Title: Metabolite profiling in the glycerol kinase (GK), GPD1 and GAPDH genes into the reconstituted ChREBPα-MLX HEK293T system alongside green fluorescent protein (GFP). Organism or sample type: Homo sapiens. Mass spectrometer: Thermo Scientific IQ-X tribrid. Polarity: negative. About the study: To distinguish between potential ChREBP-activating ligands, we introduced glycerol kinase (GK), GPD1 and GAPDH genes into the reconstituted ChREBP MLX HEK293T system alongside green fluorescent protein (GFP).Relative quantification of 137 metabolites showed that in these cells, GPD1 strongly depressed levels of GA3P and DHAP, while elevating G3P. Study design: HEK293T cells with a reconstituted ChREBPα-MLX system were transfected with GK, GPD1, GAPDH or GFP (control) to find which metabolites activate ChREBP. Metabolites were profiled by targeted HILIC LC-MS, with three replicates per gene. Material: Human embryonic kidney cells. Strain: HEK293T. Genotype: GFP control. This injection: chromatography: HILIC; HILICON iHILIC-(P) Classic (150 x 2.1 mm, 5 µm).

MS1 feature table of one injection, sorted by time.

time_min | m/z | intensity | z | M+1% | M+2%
7.18 | 305.099 | 2.5e4 | - | - | -
7.18 | 189.088 | 2.4e4 | - | - | -
7.18 | 263.070 | 2.4e4 | - | - | -
7.18 | 228.064 | 2.3e4 | - | - | -
7.18 | 458.114 | 2.2e4 | - | - | -
7.18 | 324.123 | 1.9e4 | - | - | -
7.18 | 330.130 | 1.8e4 | - | - | -
7.18 | 349.072 | 1.6e4 | - | - | -
7.18 | 499.147 | 1.6e4 | - | - | -
7.18 | 445.082 | 1.5e4 | - | - | -
7.18 | 201.040 | 1.5e4 | - | - | -
7.18 | 194.906 | 1.5e4 | - | - | -
7.21 | 202.072 | 1.2e5 | 1 | 11 | -
7.21 | 348.106 | 1.2e5 | - | - | -
7.21 | 495.164 | 9.6e4 | 1 | 21 | -
7.21 | 259.057 | 9.2e4 | - | - | -
7.21 | 217.083 | 8.0e4 | 1 | 10 | -
7.21 | 310.114 | 7.8e4 | - | - | -
7.21 | 180.088 | 5.0e4 | - | - | -
7.21 | 320.092 | 3.2e4 | - | - | -
7.21 | 269.088 | 3.1e4 | - | - | -
7.21 | 494.167 | 2.7e4 | - | - | -
7.21 | 379.105 | 2.3e4 | - | - | -
7.21 | 278.981 | 2.2e4 | - | - | -
7.21 | 125.024 | 2.1e4 | - | - | -
7.21 | 293.099 | 2.0e4 | - | - | -
7.21 | 143.082 | 1.9e4 | - | - | -
7.21 | 222.062 | 1.7e4 | - | - | -
7.21 | 555.155 | 1.7e4 | - | - | -
7.21 | 243.098 | 1.7e4 | - | - | -
7.21 | 110.061 | 1.6e4 | - | - | -
7.21 | 83.014 | 1.6e4 | - | - | -
7.21 | 263.125 | 1.5e4 | - | - | -
7.23 | 275.088 | 9.9e4 | 1 | 13 | -
7.23 | 145.051 | 6.7e4 | - | - | -
7.23 | 424.127 | 5.8e4 | 1 | 12 | -
7.23 | 192.088 | 4.4e4 | - | - | -
7.23 | 474.109 | 3.4e4 | - | - | -
7.23 | 96.977 | 3.3e4 | - | - | -
7.23 | 416.141 | 2.2e4 | - | - | -
7.23 | 286.104 | 2.2e4 | - | - | -
7.23 | 246.020 | 2.0e4 | - | - | -
7.23 | 423.130 | 1.6e4 | - | - | -
7.26 | 594.182 | 7.6e4 | - | - | -
7.26 | 221.067 | 1.7e4 | - | - | -
7.28 | 117.019 | 2.0e5 | - | - | -
7.28 | 256.076 | 1.3e5 | - | - | -
7.28 | 324.087 | 7.6e4 | - | - | -
7.28 | 248.023 | 4.0e4 | - | - | -
7.28 | 203.104 | 2.0e4 | - | - | -
7.28 | 559.273 | 1.5e4 | - | - | -
7.31 | 573.127 | 2.0e5 | 1 | 20 | -
7.31 | 265.148 | 1.6e5 | 1 | 17 | -
7.31 | 250.093 | 1.5e5 | - | - | -
7.31 | 266.088 | 1.4e5 | - | - | -
7.31 | 73.029 | 1.4e5 | - | - | -
7.31 | 237.124 | 1.2e5 | 1 | 15 | -
7.31 | 95.980 | 1.1e5 | - | - | -
7.31 | 191.020 | 1.0e5 | - | - | -
7.31 | 151.013 | 9.7e4 | - | - | -
7.31 | 121.029 | 9.5e4 | - | - | -
7.31 | 80.965 | 9.3e4 | - | - | -
7.31 | 165.019 | 9.1e4 | - | - | -
7.31 | 116.960 | 8.6e4 | - | - | -
7.31 | 137.036 | 8.6e4 | - | - | -
7.31 | 126.905 | 8.5e4 | - | - | -
7.31 | 275.054 | 7.5e4 | - | - | -
7.31 | 96.977 | 6.8e4 | - | - | -
7.31 | 249.109 | 6.3e4 | - | - | -
7.31 | 303.032 | 6.1e4 | - | - | -
7.31 | 248.973 | 5.5e4 | - | - | -
7.31 | 268.104 | 5.2e4 | - | - | -
7.31 | 305.045 | 5.1e4 | - | - | -
7.31 | 110.072 | 5.1e4 | - | - | -
7.31 | 344.110 | 5.1e4 | - | - | -
7.31 | 71.515 | 5.0e4 | - | - | -
7.31 | 170.997 | 4.9e4 | - | - | -
7.31 | 611.083 | 4.9e4 | - | - | -
7.31 | 172.958 | 4.9e4 | - | - | -
7.31 | 136.052 | 4.7e4 | - | - | -
7.31 | 71.516 | 4.3e4 | - | - | -
7.31 | 247.039 | 4.1e4 | - | - | -
7.31 | 192.018 | 4.0e4 | - | - | -
7.31 | 89.021 | 3.9e4 | - | - | -
7.31 | 140.072 | 3.9e4 | - | - | -
7.31 | 217.048 | 3.7e4 | - | - | -
7.31 | 103.999 | 3.4e4 | - | - | -
7.31 | 176.044 | 3.4e4 | - | - | -
7.31 | 302.055 | 3.3e4 | - | - | -
7.31 | 343.091 | 3.2e4 | - | - | -
7.31 | 593.143 | 3.0e4 | - | - | -
7.31 | 239.140 | 2.9e4 | - | - | -
7.31 | 123.902 | 2.8e4 | - | - | -
7.31 | 283.264 | 2.8e4 | - | - | -
7.31 | 205.072 | 2.7e4 | - | - | -
7.31 | 134.895 | 2.6e4 | - | - | -
7.31 | 174.049 | 2.5e4 | - | - | -
7.31 | 219.051 | 2.4e4 | - | - | -
7.31 | 324.016 | 2.4e4 | - | - | -
7.31 | 309.170 | 2.3e4 | - | - | -
7.31 | 327.181 | 2.2e4 | - | - | -
7.31 | 272.150 | 2.2e4 | - | - | -
7.31 | 183.041 | 2.2e4 | - | - | -
7.31 | 96.045 | 2.1e4 | - | - | -
7.31 | 135.945 | 2.1e4 | - | - | -
7.31 | 149.045 | 2.1e4 | - | - | -
7.31 | 188.093 | 2.0e4 | - | - | -
7.31 | 334.126 | 2.0e4 | - | - | -
7.31 | 277.051 | 2.0e4 | - | - | -
7.31 | 216.088 | 2.0e4 | - | - | -
7.31 | 308.187 | 1.8e4 | - | - | -
7.31 | 238.108 | 1.7e4 | - | - | -
7.31 | 357.141 | 1.5e4 | - | - | -
7.31 | 128.038 | 1.5e4 | - | - | -
7.31 | 119.976 | 1.5e4 | - | - | -
7.31 | 128.072 | 1.5e4 | - | - | -
7.31 | 413.080 | 1.4e4 | - | - | -
7.31 | 154.947 | 1.4e4 | - | - | -
7.33 | 282.065 | 1.1e5 | - | - | -
7.33 | 155.059 | 6.5e4 | - | - | -
7.33 | 93.046 | 6.4e4 | - | - | -
7.33 | 75.009 | 6.3e4 | - | - | -
7.33 | 126.056 | 3.5e4 | - | - | -
7.33 | 177.040 | 3.3e4 | - | - | -
7.33 | 169.098 | 3.2e4 | - | - | -
7.33 | 391.147 | 3.2e4 | - | - | -
7.33 | 84.045 | 2.6e4 | - | - | -
7.33 | 291.083 | 2.6e4 | - | - | -
7.33 | 307.033 | 2.6e4 | - | - | -
7.33 | 105.019 | 2.5e4 | - | - | -
7.33 | 172.098 | 2.1e4 | - | - | -
7.33 | 170.082 | 1.8e4 | - | - | -
7.33 | 87.822 | 1.6e4 | - | - | -
7.33 | 108.057 | 1.5e4 | - | - | -
7.33 | 310.125 | 1.4e4 | - | - | -
7.35 | 200.056 | 1.7e5 | 1 | 9 | -
7.35 | 162.023 | 1.3e5 | - | - | -
7.35 | 89.037 | 1.1e5 | - | - | -
7.35 | 174.077 | 5.3e4 | - | - | -
7.35 | 185.057 | 5.1e4 | - | - | -
7.35 | 260.023 | 4.7e4 | - | - | -
7.35 | 265.019 | 4.4e4 | - | - | -
7.35 | 73.791 | 3.9e4 | - | - | -
7.35 | 241.012 | 2.6e4 | - | - | -
7.35 | 245.125 | 2.6e4 | - | - | -
7.35 | 323.087 | 2.5e4 | - | - | -
7.35 | 686.098 | 2.5e4 | - | - | -
7.35 | 203.067 | 1.9e4 | - | - | -
7.38 | 331.555 | 1.9e5 | 2 | 23 | -
7.38 | 143.035 | 1.6e5 | - | - | -
7.38 | 926.255 | 1.5e5 | 1 | 35 | -
7.38 | 299.087 | 1.5e5 | - | - | -
7.38 | 152.044 | 1.1e5 | - | - | -
7.38 | 88.044 | 1.1e5 | - | - | -
7.38 | 245.078 | 6.8e4 | - | - | -
7.38 | 87.045 | 6.0e4 | - | - | -
7.38 | 168.018 | 5.7e4 | - | - | -
7.38 | 117.056 | 3.0e4 | - | - | -
7.38 | 171.066 | 2.8e4 | - | - | -
7.38 | 543.162 | 2.4e4 | - | - | -
7.38 | 73.792 | 2.3e4 | - | - | -
7.38 | 343.995 | 2.3e4 | - | - | -
7.38 | 442.167 | 2.0e4 | - | - | -
7.38 | 341.150 | 1.7e4 | - | - | -
7.40 | 649.303 | 1.7e5 | - | - | -
7.40 | 261.132 | 1.2e5 | - | - | -
7.40 | 392.201 | 9.4e4 | - | - | -
7.40 | 654.340 | 7.9e4 | - | - | -
7.40 | 97.028 | 6.3e4 | - | - | -
7.40 | 166.039 | 6.2e4 | - | - | -
7.40 | 411.165 | 5.8e4 | - | - | -
7.40 | 261.064 | 5.3e4 | - | - | -
7.40 | 158.057 | 3.2e4 | - | - | -
7.40 | 921.220 | 2.5e4 | - | - | -
7.40 | 297.108 | 1.7e4 | - | - | -
7.40 | 168.036 | 1.4e4 | - | - | -
7.40 | 114.067 | 1.4e4 | - | - | -
7.43 | 775.336 | 1.3e5 | - | - | -
7.43 | 376.101 | 8.3e4 | 1 | 16 | -
7.43 | 627.253 | 8.1e4 | - | - | -
7.43 | 409.105 | 6.1e4 | - | - | -
7.43 | 345.143 | 4.5e4 | - | - | -
7.43 | 239.082 | 4.1e4 | - | - | -
7.43 | 324.093 | 3.8e4 | - | - | -
7.43 | 277.038 | 3.1e4 | - | - | -
7.43 | 96.791 | 1.6e4 | - | - | -
7.45 | 644.267 | 1.9e5 | 1 | 23 | -
7.45 | 71.014 | 1.4e5 | - | - | -
7.45 | 217.119 | 9.4e4 | - | - | -
7.45 | 622.217 | 6.4e4 | - | - | -
7.45 | 442.125 | 3.8e4 | - | - | -
7.48 | 428.109 | 1.9e5 | - | - | -
7.48 | 820.281 | 1.8e5 | - | - | -
7.48 | 226.048 | 1.5e5 | - | - | -
7.48 | 125.001 | 1.3e5 | - | - | -
7.48 | 603.158 | 1.2e5 | - | - | -
7.48 | 368.088 | 1.1e5 | - | - | -
7.48 | 152.996 | 1.0e5 | - | - | -
7.48 | 694.248 | 9.3e4 | - | - | -
7.48 | 294.069 | 8.7e4 | - | - | -
7.48 | 145.051 | 8.2e4 | - | - | -
7.48 | 316.116 | 6.7e4 | - | - | -
7.48 | 293.099 | 5.2e4 | - | - | -
7.48 | 230.019 | 3.4e4 | - | - | -
7.48 | 181.027 | 2.9e4 | - | - | -
7.48 | 116.900 | 2.7e4 | - | - | -
7.48 | 213.017 | 1.9e4 | - | - | -
7.48 | 270.065 | 1.6e4 | - | - | -
7.50 | 98.967 | 2.0e5 | - | - | -
7.50 | 257.078 | 1.1e5 | - | - | -
7.50 | 384.154 | 6.9e4 | - | - | -
7.50 | 85.004 | 6.0e4 | - | - | -
7.50 | 96.977 | 5.4e4 | - | - | -
7.50 | 104.035 | 5.1e4 | - | - | -
7.50 | 133.014 | 2.8e4 | - | - | -
7.50 | 91.040 | 2.7e4 | - | - | -
7.50 | 122.025 | 2.7e4 | - | - | -
7.50 | 260.088 | 2.6e4 | - | - | -
7.50 | 207.051 | 2.1e4 | - | - | -
7.50 | 101.061 | 2.0e4 | - | - | -
7.50 | 117.075 | 1.9e4 | - | - | -
7.50 | 141.067 | 1.7e4 | - | - | -
7.50 | 94.030 | 1.6e4 | - | - | -
7.50 | 192.988 | 1.5e4 | - | - | -
7.52 | 135.541 | 2.0e5 | - | - | -
7.52 | 129.541 | 1.9e5 | - | - | -
7.52 | 98.025 | 1.9e5 | - | - | -
7.52 | 254.078 | 1.7e5 | - | - | -
7.52 | 177.034 | 1.7e5 | - | - | -
7.52 | 143.046 | 1.6e5 | - | - | -
7.52 | 179.046 | 1.4e5 | - | - | -
7.52 | 402.164 | 1.0e5 | - | - | -
7.52 | 153.067 | 9.8e4 | - | - | -
7.52 | 160.007 | 9.2e4 | - | - | -
7.52 | 153.532 | 7.3e4 | - | - | -
7.52 | 126.031 | 6.4e4 | - | - | -
7.52 | 88.004 | 5.7e4 | - | - | -
7.52 | 255.233 | 5.2e4 | - | - | -
7.52 | 305.045 | 4.8e4 | - | - | -
7.52 | 115.040 | 4.5e4 | - | - | -
7.52 | 197.057 | 4.2e4 | - | - | -
7.52 | 262.086 | 4.1e4 | - | - | -
7.52 | 135.045 | 4.0e4 | - | - | -
7.52 | 307.498 | 3.6e4 | - | - | -
7.52 | 381.110 | 3.5e4 | - | - | -
7.52 | 321.087 | 3.4e4 | - | - | -
7.52 | 210.088 | 3.4e4 | - | - | -
7.52 | 171.078 | 3.4e4 | - | - | -
7.52 | 304.664 | 3.3e4 | - | - | -
7.52 | 188.962 | 3.3e4 | - | - | -
7.52 | 76.770 | 3.0e4 | - | - | -
7.52 | 304.061 | 2.5e4 | - | - | -
7.52 | 148.040 | 2.2e4 | - | - | -
7.52 | 118.992 | 2.0e4 | - | - | -
7.52 | 123.056 | 2.0e4 | - | - | -
7.52 | 203.103 | 1.8e4 | - | - | -
7.52 | 149.994 | 1.6e4 | - | - | -
7.52 | 96.985 | 1.5e4 | - | - | -
7.55 | 635.141 | 2.1e5 | 1 | 25 | -
7.55 | 651.116 | 1.8e5 | 1 | 23 | -
7.55 | 130.042 | 3.3e4 | - | - | -
7.55 | 100.077 | 2.8e4 | - | - | -
7.55 | 77.970 | 2.3e4 | - | - | -
7.55 | 157.123 | 2.0e4 | - | - | -
7.55 | 228.099 | 1.9e4 | - | - | -
7.55 | 78.967 | 1.8e4 | - | - | -
7.55 | 154.087 | 1.8e4 | - | - | -
7.55 | 81.046 | 1.5e4 | - | - | -
7.57 | 136.042 | 1.5e4 | - | - | -
7.60 | 95.025 | 5.6e4 | - | - | -
7.60 | 86.025 | 4.6e4 | - | - | -
7.60 | 84.009 | 2.9e4 | - | - | -
7.60 | 213.051 | 2.0e4 | - | - | -
7.60 | 151.061 | 1.9e4 | - | - | -
7.60 | 144.601 | 1.8e4 | - | - | -
7.62 | 112.986 | 2.1e5 | - | - | -
7.62 | 89.027 | 1.6e5 | - | - | -
7.62 | 101.072 | 1.4e5 | - | - | -
7.62 | 125.036 | 1.3e5 | - | - | -
7.62 | 84.045 | 1.2e5 | - | - | -
7.62 | 330.071 | 9.2e4 | - | - | -
7.62 | 82.030 | 8.8e4 | - | - | -
7.62 | 187.072 | 7.2e4 | - | - | -
7.62 | 115.051 | 6.4e4 | - | - | -
7.62 | 167.044 | 6.0e4 | - | - | -
7.62 | 611.144 | 4.6e4 | - | - | -
7.62 | 329.087 | 4.0e4 | - | - | -
7.62 | 129.032 | 3.7e4 | - | - | -
7.62 | 232.059 | 2.4e4 | - | - | -
7.62 | 343.126 | 2.4e4 | - | - | -
7.62 | 140.047 | 2.4e4 | - | - | -
7.62 | 99.056 | 2.3e4 | - | - | -
7.62 | 712.139 | 2.2e4 | - | - | -
7.62 | 491.086 | 2.0e4 | - | - | -
7.62 | 125.011 | 1.8e4 | - | - | -
7.62 | 314.086 | 1.7e4 | - | - | -
7.62 | 145.525 | 1.4e4 | - | - | -
7.64 | 315.081 | 2.1e5 | - | - | -
7.64 | 98.967 | 1.7e5 | - | - | -
7.64 | 147.043 | 1.5e5 | - | - | -
7.64 | 314.097 | 1.0e5 | - | - | -
7.64 | 184.002 | 8.8e4 | - | - | -
7.64 | 168.028 | 8.7e4 | - | - | -
7.64 | 204.051 | 7.8e4 | - | - | -
7.64 | 114.902 | 7.7e4 | - | - | -
7.64 | 129.019 | 7.4e4 | - | - | -
7.64 | 97.041 | 4.9e4 | - | - | -
7.64 | 222.044 | 4.8e4 | - | - | -
7.64 | 250.093 | 4.1e4 | - | - | -
7.64 | 146.514 | 3.8e4 | - | - | -
7.64 | 434.124 | 3.8e4 | - | - | -
7.64 | 265.083 | 3.2e4 | - | - | -
7.64 | 145.580 | 2.9e4 | - | - | -
7.64 | 93.035 | 2.8e4 | - | - | -
7.64 | 110.025 | 2.7e4 | - | - | -
7.64 | 313.113 | 2.2e4 | - | - | -
7.64 | 131.091 | 2.1e4 | - | - | -
7.64 | 123.045 | 2.1e4 | - | - | -
7.64 | 103.053 | 1.8e4 | - | - | -
7.64 | 116.900 | 1.7e4 | - | - | -
7.64 | 105.997 | 1.7e4 | - | - | -
7.64 | 123.020 | 1.6e4 | - | - | -
7.64 | 139.897 | 1.4e4 | - | - | -
7.67 | 969.185 | 1.8e5 | - | - | -
7.67 | 96.009 | 1.6e5 | - | - | -
7.67 | 808.170 | 1.2e5 | - | - | -
7.67 | 105.002 | 1.1e5 | - | - | -
7.67 | 100.040 | 6.3e4 | - | - | -
7.67 | 183.018 | 4.9e4 | - | - | -
7.67 | 847.110 | 4.6e4 | - | - | -
7.67 | 156.066 | 4.4e4 | - | - | -
7.67 | 194.029 | 4.0e4 | - | - | -
7.67 | 112.999 | 2.7e4 | - | - | -
7.67 | 855.142 | 2.4e4 | - | - | -
7.67 | 100.004 | 1.9e4 | - | - | -
7.67 | 97.030 | 1.6e4 | - | - | -
7.69 | 191.056 | 5.0e4 | - | - | -
7.69 | 73.567 | 5.0e4 | - | - | -
7.69 | 172.025 | 4.4e4 | - | - | -
7.69 | 687.106 | 3.3e4 | - | - | -
7.69 | 209.012 | 2.6e4 | - | - | -
7.71 | 698.078 | 3.6e4 | - | - | -
7.71 | 247.039 | 3.4e4 | - | - | -
7.71 | 787.116 | 3.3e4 | - | - | -
7.71 | 159.030 | 3.1e4 | - | - | -
7.71 | 291.083 | 1.9e4 | - | - | -
7.71 | 408.012 | 1.4e4 | - | - | -
7.74 | 578.009 | 4.3e4 | - | - | -
7.74 | 558.064 | 2.1e4 | - | - | -
7.74 | 684.083 | 1.7e4 | - | - | -
7.74 | 166.029 | 1.7e4 | - | - | -
7.74 | 189.040 | 1.6e4 | - | - | -
7.76 | 193.018 | 3.0e4 | - | - | -
7.79 | 837.149 | 1.4e5 | 1 | 36 | -
7.79 | 116.960 | 7.4e4 | - | - | -
7.79 | 795.139 | 4.9e4 | 1 | 32 | -
7.79 | 412.032 | 3.5e4 | - | - | -
7.79 | 448.168 | 2.8e4 | - | - | -
7.79 | 715.102 | 2.3e4 | - | - | -
7.79 | 471.105 | 2.2e4 | - | - | -
7.79 | 145.098 | 1.5e4 | - | - | -
7.81 | 71.014 | 1.1e5 | - | - | -
7.81 | 175.038 | 9.0e4 | - | - | -
7.81 | 211.997 | 5.1e4 | - | - | -
7.81 | 72.009 | 4.1e4 | - | - | -
7.81 | 196.023 | 3.9e4 | - | - | -
7.81 | 70.030 | 3.3e4 | - | - | -
7.81 | 94.982 | 3.0e4 | - | - | -
7.81 | 387.045 | 3.0e4 | - | - | -
7.81 | 154.012 | 2.8e4 | - | - | -
7.81 | 345.034 | 1.9e4 | - | - | -
7.81 | 118.053 | 1.7e4 | - | - | -
7.81 | 329.060 | 1.6e4 | - | - | -
7.81 | 164.011 | 1.5e4 | - | - | -
7.81 | 196.072 | 1.4e4 | - | - | -
7.84 | 96.993 | 4.7e4 | - | - | -
7.84 | 174.650 | 2.5e4 | - | - | -
7.84 | 169.986 | 2.4e4 | - | - | -
7.84 | 173.434 | 2.3e4 | - | - | -
7.84 | 140.996 | 2.1e4 | - | - | -
7.84 | 273.966 | 1.7e4 | - | - | -
7.84 | 94.983 | 1.7e4 | - | - | -
7.84 | 116.900 | 1.5e4 | - | - | -
7.86 | 468.129 | 1.7e5 | 1 | 17 | -
7.86 | 174.029 | 8.7e4 | - | - | -
7.89 | 131.035 | 1.0e5 | - | - | -
7.89 | 580.122 | 3.9e4 | - | - | -
7.89 | 213.017 | 2.5e4 | - | - | -
7.89 | 87.045 | 2.2e4 | - | - | -
7.91 | 249.985 | 1.9e5 | - | - | -
7.91 | 102.020 | 1.5e5 | 1 | 3 | -
7.91 | 144.067 | 1.1e5 | - | - | -
7.91 | 173.009 | 9.7e4 | 1 | 14 | -
7.91 | 247.094 | 9.4e4 | 1 | 9 | -
7.91 | 243.099 | 9.3e4 | 1 | 14 | -
7.91 | 188.056 | 8.3e4 | - | - | -
7.91 | 90.986 | 7.2e4 | - | - | -
7.91 | 308.099 | 7.1e4 | - | - | -
7.91 | 162.041 | 6.0e4 | - | - | -
7.91 | 144.030 | 5.8e4 | - | - | -
